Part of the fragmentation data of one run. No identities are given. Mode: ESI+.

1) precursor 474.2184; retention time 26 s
up to 10%: m/z 87.1007, 91.0379, 127.0377, 145.0490, 163.0592
10 to 30%: m/z 133.1049
30 to 70%: m/z 86.0966
over 70%: m/z 132.1022

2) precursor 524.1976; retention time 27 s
up to 10%: m/z 98.0316, 119.0483, 127.0394, 136.1038, 137.0791, 138.0905, 145.0524, 148.0454, 162.0430, 183.0541, 183.0854, 185.0755, 245.0484, 365.1042
10 to 30%: m/z 147.0434, 166.0572, 180.0516
30 to 70%: m/z 123.0446, 184.0735
over 70%: m/z 136.0761, 165.0556, 182.0812

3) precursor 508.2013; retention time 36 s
up to 10%: m/z 85.0295, 91.0419, 97.0285, 103.0538, 107.0494, 107.1319, 127.0396, 145.0492, 149.0574, 155.0193, 173.9263, 256.9810, 293.1339, 298.9895, 365.1065, 424.8584
10 to 30%: m/z 121.0838, 131.0491, 163.0591, 167.0875
over 70%: m/z 120.0808, 166.0873

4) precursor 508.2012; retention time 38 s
up to 10%: m/z 103.0519, 104.0596, 127.0373, 131.0468, 145.0495, 149.0567, 150.0611, 156.9369, 261.0284, 365.1159
10 to 30%: m/z 121.0821, 163.0588, 167.0886
over 70%: m/z 120.0807, 166.0873

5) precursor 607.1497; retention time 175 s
up to 10%: m/z 116.0481, 141.0352, 145.0459, 146.0651, 161.0549, 192.1682, 228.7883, 247.1032, 301.1338, 304.0769, 317.1155, 327.0148, 338.2021, 404.0144, 409.0163, 438.9278, 440.9250, 549.3763
10 to 30%: m/z 226.0248, 302.0725, 329.0671
over 70%: m/z 301.0719

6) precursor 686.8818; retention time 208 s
10 to 30%: m/z 110.0729, 178.0478, 308.1873, 334.1848, 365.7061, 448.2296, 449.2286, 456.7718, 470.2683, 519.2668, 572.3300, 572.8339
30 to 70%: m/z 119.0813, 195.0756, 202.1186, 205.1153, 252.1105, 282.1802, 365.2059
over 70%: m/z 183.1490, 211.1452, 230.1138

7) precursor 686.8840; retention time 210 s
10 to 30%: m/z 110.0713, 202.1198, 212.1025, 231.1184, 334.1875, 365.7054, 379.1713, 405.2253, 415.2540, 456.2783, 462.2428, 572.3250
30 to 70%: m/z 195.0783, 205.1181, 211.1443, 252.1095, 282.1811, 365.2069, 448.2310
over 70%: m/z 119.0817, 183.1504, 230.1145

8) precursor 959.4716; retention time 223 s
up to 10%: m/z 82.9473, 102.0496, 136.0867, 288.1741, 375.7746, 387.2907, 413.2169, 414.2156, 630.8057, 643.9542, 687.3055, 752.3171, 755.6959, 858.4070, 946.7273
10 to 30%: m/z 115.0901, 189.1225, 211.1431, 287.1786, 385.2407
30 to 70%: m/z 183.1498
over 70%: m/z 286.1761

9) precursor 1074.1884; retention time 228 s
up to 10%: m/z 158.1397, 161.0199, 189.1225, 212.1453, 270.1514, 315.1313, 402.2432, 586.2631, 637.3730, 701.8035, 761.3020, 766.8353, 774.9927, 914.6745, 979.4519, 979.7975
10 to 30%: m/z 183.1498, 211.1455, 287.1799, 385.2427
over 70%: m/z 286.1757

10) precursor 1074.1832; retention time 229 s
10 to 30%: m/z 61.9084, 70.0375, 186.0509, 189.1239, 191.1064, 200.1361, 215.1388, 227.0660, 244.1098, 259.0948, 284.1720, 290.1872, 385.2440, 658.7780, 812.7226, 905.9775, 962.7666, 1008.3067
30 to 70%: m/z 183.1476, 211.1475, 287.1796
over 70%: m/z 286.1754

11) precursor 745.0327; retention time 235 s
up to 10%: m/z 145.0609, 153.0689, 169.0946, 175.0720, 184.1516, 214.0832, 232.0929, 242.0773, 286.1024, 347.1209, 406.1516, 629.3498, 725.3168, 728.3972
10 to 30%: m/z 185.0569, 189.1240, 203.0644, 287.1804, 668.2852
30 to 70%: m/z 183.1494, 211.1446
over 70%: m/z 286.1751

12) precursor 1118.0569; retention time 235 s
up to 10%: m/z 86.0941, 183.1482, 284.1616, 302.1720, 385.2448, 401.2407, 765.8422, 774.3496, 786.9081, 850.8888, 851.3869, 859.8851, 915.9368, 916.4332, 924.9307, 925.4316, 974.4804, 974.9563, 1118.0533
10 to 30%: m/z 211.1448, 287.1793
over 70%: m/z 286.1761

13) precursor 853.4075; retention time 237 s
10 to 30%: m/z 147.0810, 184.1512, 189.1249, 226.1116, 235.0733, 282.7953, 284.1542, 368.1115, 504.2637, 506.9008, 640.3776, 646.2362, 650.7668, 667.3263, 677.7551, 778.0670, 813.3541, 823.4403
30 to 70%: m/z 183.1493, 211.1424, 287.1809
over 70%: m/z 286.1766

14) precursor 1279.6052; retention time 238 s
10 to 30%: m/z 126.0509, 147.9357, 168.0630, 183.1469, 211.1439, 287.1770, 303.1008, 306.1296, 401.2339, 512.1848, 795.3622, 864.3683, 899.9388, 900.9409, 937.2060, 954.9127, 979.4429, 989.7408, 1118.5424
30 to 70%: m/z 204.0874, 366.1437
over 70%: m/z 286.1751

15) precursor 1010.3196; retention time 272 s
30 to 70%: m/z 183.1475, 197.1298, 205.1208, 252.1096, 268.1626, 280.1661, 341.2179, 365.1995, 408.2175, 450.2239, 456.2783, 572.3307, 622.3901, 691.3527, 862.4839, 863.4816
over 70%: m/z 101.0721, 136.0772, 169.1357, 282.1834, 325.1870, 396.2238

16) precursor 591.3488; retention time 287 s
up to 10%: m/z 105.0699, 117.0696, 191.0865, 205.1012, 234.1360, 278.2319
10 to 30%: m/z 233.1318, 279.1947
over 70%: m/z 278.1901

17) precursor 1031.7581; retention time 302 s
10 to 30%: m/z 101.0709, 110.0741, 136.0746, 183.1516, 198.1229, 199.1495, 204.0861, 211.1408, 212.1427, 215.1398, 226.1530, 242.1530, 339.2039, 342.1755, 507.2157, 511.2850, 624.3672, 625.3807, 697.3696
30 to 70%: m/z 138.0542, 436.2492
over 70%: m/z 226.1178

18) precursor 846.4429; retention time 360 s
up to 10%: m/z 129.0544, 136.0840, 147.0653, 282.1421
10 to 30%: m/z 120.0893, 281.1385, 416.2143, 437.1933
30 to 70%: m/z 135.0809, 415.2121
over 70%: m/z 119.0858

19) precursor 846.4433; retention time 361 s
up to 10%: m/z 114.0951, 127.0384, 129.0564, 136.1168, 147.0667, 149.0742, 151.0711, 207.1083, 282.1416, 283.1459, 417.2208, 425.2520, 432.2393, 436.2923, 733.0696
10 to 30%: m/z 120.0903, 281.1407, 416.2152
30 to 70%: m/z 135.0802, 415.2119, 437.1924
over 70%: m/z 119.0860

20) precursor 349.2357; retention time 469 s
up to 10%: m/z 95.0866, 106.0685, 109.0311, 109.0872, 117.9578, 129.0697
10 to 30%: m/z 81.0769, 91.0527, 93.0697, 105.0681, 108.0811, 111.0790, 135.1201, 163.1094, 180.1406, 212.1671, 236.1640, 259.2102, 262.1505, 276.2333, 308.2580
over 70%: m/z 261.1461

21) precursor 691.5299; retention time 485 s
up to 10%: m/z 95.0841, 109.0995, 157.0658, 208.9955, 239.2360, 240.1295, 241.0214, 241.1282, 243.0162, 313.2741, 359.2448, 359.7474, 360.2442, 379.2618, 405.2141, 407.2118, 435.2902, 453.3022, 461.2405, 479.2510, 481.2504
over 70%: m/z 691.5297

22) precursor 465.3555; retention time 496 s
up to 10%: m/z 184.8922, 185.8936, 191.0321, 233.9985, 239.1473, 306.8776, 330.2946, 454.3076
10 to 30%: m/z 90.9736, 93.0712, 133.0935, 158.9581, 167.0381, 170.9972, 171.1394, 195.1367, 239.0305, 317.0416, 323.1751, 353.2246, 354.2331
over 70%: m/z 465.3518

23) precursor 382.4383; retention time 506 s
up to 10%: m/z 119.0832, 121.1004, 127.0317, 130.8782, 145.0972, 169.0302, 170.0785, 178.9830, 184.0797, 184.8897, 186.2192, 194.0610, 205.0395, 233.9015, 240.8783, 241.1081, 306.0637, 317.1234, 366.1802, 380.3046
10 to 30%: m/z 214.2533
over 70%: m/z 382.4403

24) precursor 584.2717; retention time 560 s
up to 10%: m/z 89.0646, 149.0475, 271.1814, 298.1236, 526.2682
10 to 30%: m/z 133.0840, 211.0898, 227.1154, 240.1315, 245.1335, 253.1437, 254.1179, 271.1353, 276.7088, 279.1180, 287.1443, 300.1512, 327.2112, 441.2168, 465.2353, 569.3147
over 70%: m/z 299.1443

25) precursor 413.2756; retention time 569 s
up to 10%: m/z 203.0252, 208.1528, 354.3637, 367.1552
10 to 30%: m/z 123.0865, 141.0906, 158.0908, 190.0186, 202.1764, 219.0967, 235.0147, 246.9718, 254.2030, 285.1534, 285.8017, 302.1879, 366.3558, 393.0914, 410.4737
30 to 70%: m/z 189.0215, 301.1466
over 70%: m/z 413.2764

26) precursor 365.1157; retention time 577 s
up to 10%: m/z 123.0804, 131.0659, 201.1186, 218.8710
10 to 30%: m/z 90.9790, 97.1075, 125.0799, 148.9933, 169.1328, 195.1031, 199.1472, 203.1705, 242.8880, 253.1243, 277.2577, 295.1363, 319.1954, 321.1553, 325.2257, 347.1024
30 to 70%: m/z 184.8944
over 70%: m/z 365.1154

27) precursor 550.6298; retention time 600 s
up to 10%: m/z 56.9280, 89.0614, 138.1447, 153.0865, 184.8879, 188.0660, 190.9612, 251.1957, 254.1044, 298.3547, 299.3470, 320.2787, 365.1151, 373.0905, 390.1368, 399.9986, 437.3153, 471.4494, 482.6727, 509.3305, 548.4240
over 70%: m/z 550.6288

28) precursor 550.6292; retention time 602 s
up to 10%: m/z 119.0812, 145.0728, 168.9891, 169.1313, 170.0347, 185.1523, 221.1174, 255.1113, 268.3308, 270.2750, 287.3134, 296.2650, 305.1260, 325.2142, 349.1965, 428.3248, 513.3358, 534.5474, 535.3474, 548.8385
10 to 30%: m/z 97.0699
over 70%: m/z 550.6317

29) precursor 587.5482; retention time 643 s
up to 10%: m/z 180.1841, 210.1861, 213.1127, 221.1559, 423.2453, 553.3538, 560.1596
10 to 30%: m/z 157.1188, 158.9655, 207.2196, 209.1255, 211.1122, 228.9268, 283.2833, 296.8038, 301.2277, 315.1837, 359.7076, 477.4317, 509.0508, 525.4341
over 70%: m/z 587.5507

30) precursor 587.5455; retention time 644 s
up to 10%: m/z 135.0769, 137.0618, 165.0957, 185.0835, 200.1353, 205.1324, 209.0601, 221.9778, 284.1362, 290.0370, 300.1994, 301.1646, 323.1004, 332.2217, 525.9930, 585.4184
10 to 30%: m/z 181.0491, 289.1677, 331.2261, 353.1241, 585.4816
over 70%: m/z 587.5451

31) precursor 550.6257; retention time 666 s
up to 10%: m/z 131.0755, 148.9765, 165.0575, 181.9651, 184.8888, 197.1572, 198.8691, 225.0448, 249.1097, 264.0513, 313.2294, 316.0715, 345.2567, 381.2648, 403.2787, 414.9910, 501.4222, 547.3271, 548.5695
10 to 30%: m/z 163.0664, 190.9051
over 70%: m/z 550.6249

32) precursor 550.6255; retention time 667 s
up to 10%: m/z 71.0272, 87.0445, 145.0216, 147.0780, 158.9575, 170.1684, 171.1188, 192.9678, 235.0845, 238.1300, 315.1921, 373.2187, 384.8713, 416.2473
10 to 30%: m/z 72.0107, 89.0609, 147.0105, 148.9838, 162.9978, 169.0449, 332.7691
over 70%: m/z 550.6249

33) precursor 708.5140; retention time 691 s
up to 10%: m/z 123.0814, 161.0990, 247.2106, 287.1324, 384.1405, 440.2252, 441.2206, 497.2719, 607.2631, 608.4614, 609.3976, 665.4650
10 to 30%: m/z 439.2062, 553.3378, 608.3976
30 to 70%: m/z 496.2713, 552.3359, 663.4562, 664.4615
over 70%: m/z 495.2689, 551.3309, 607.3947

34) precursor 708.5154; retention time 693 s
up to 10%: m/z 184.8936, 372.0372, 383.1425, 387.1917, 470.3906, 524.0405, 532.6764, 551.4338
10 to 30%: m/z 148.0915, 439.2064, 495.3259, 495.4124, 553.3397, 665.4735
30 to 70%: m/z 496.2703, 552.3339, 608.4008, 664.4515
over 70%: m/z 495.2678, 551.3309, 607.3974, 663.4583

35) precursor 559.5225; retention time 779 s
up to 10%: m/z 111.0841, 131.0317, 148.9897, 158.9696, 190.0489, 203.0677, 239.9957, 252.8732, 285.0689, 287.0573, 343.2217, 361.2926, 366.1072, 497.2710, 499.4276, 502.9478, 515.3182, 515.3498, 536.3632, 555.0346, 557.4317
over 70%: m/z 559.5211

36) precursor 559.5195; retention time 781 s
up to 10%: m/z 87.0435, 143.0692, 217.0897, 219.0666, 267.0439, 275.9725, 302.1759, 303.2031, 316.1914, 318.9900, 357.8916, 365.1100, 371.2054, 393.1519, 423.2607, 427.1917, 427.3068, 475.2876, 491.5105, 516.3778, 557.4476
over 70%: m/z 559.5202

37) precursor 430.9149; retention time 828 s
10 to 30%: m/z 85.8807, 87.0452, 90.9768, 97.1033, 117.9626, 154.1338, 162.9966, 178.0169, 220.1324, 226.9553, 236.0567, 255.0609, 267.0440, 294.9370, 296.1002, 344.2261, 347.0903, 387.3274, 428.3074, 429.3097
30 to 70%: m/z 158.9660
over 70%: m/z 365.1064

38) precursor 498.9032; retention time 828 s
up to 10%: m/z 145.1138, 181.0854, 187.0780, 343.2310, 424.2418, 451.1713
10 to 30%: m/z 88.0496, 90.9753, 158.0853, 182.8821, 191.0275, 200.9505, 254.0999, 297.1152, 352.2347, 366.1097, 389.2076, 429.2598, 439.2387, 497.2309
30 to 70%: m/z 158.9653
over 70%: m/z 365.1084

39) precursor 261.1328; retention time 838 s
up to 10%: m/z 91.0518, 93.0697, 128.0603, 129.0746, 132.0707, 134.0609, 148.1176, 159.0791, 160.0938, 161.0990, 167.0748, 168.0901, 218.1343, 230.8901, 233.1368, 246.9015
10 to 30%: m/z 90.9778, 96.0815, 97.0641, 189.0898, 220.1324
over 70%: m/z 261.1323

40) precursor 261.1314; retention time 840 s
up to 10%: m/z 133.0645, 133.1012, 134.0952, 143.0771, 146.0679, 148.0809, 149.0574, 149.9494, 150.0589, 164.1081, 189.0996, 210.8903, 212.8781, 214.1271, 219.0154, 220.1848, 227.1472, 229.1499, 245.1485
10 to 30%: m/z 161.0938, 175.0714
over 70%: m/z 261.1306

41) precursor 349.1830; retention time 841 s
up to 10%: m/z 109.9672, 146.9968, 158.9683, 171.0365, 187.0530, 194.0998, 201.0486, 209.1072, 212.0900, 213.0087, 219.0935, 229.0115, 255.1967, 265.1714, 280.9966, 281.2800, 303.1772, 323.1985, 330.1542
10 to 30%: m/z 347.1620, 347.2004
over 70%: m/z 349.1835

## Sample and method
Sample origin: Homo sapiens
MS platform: maXis
Method: RPLC positive mode, maXis impact HD
Material: breast milk
Data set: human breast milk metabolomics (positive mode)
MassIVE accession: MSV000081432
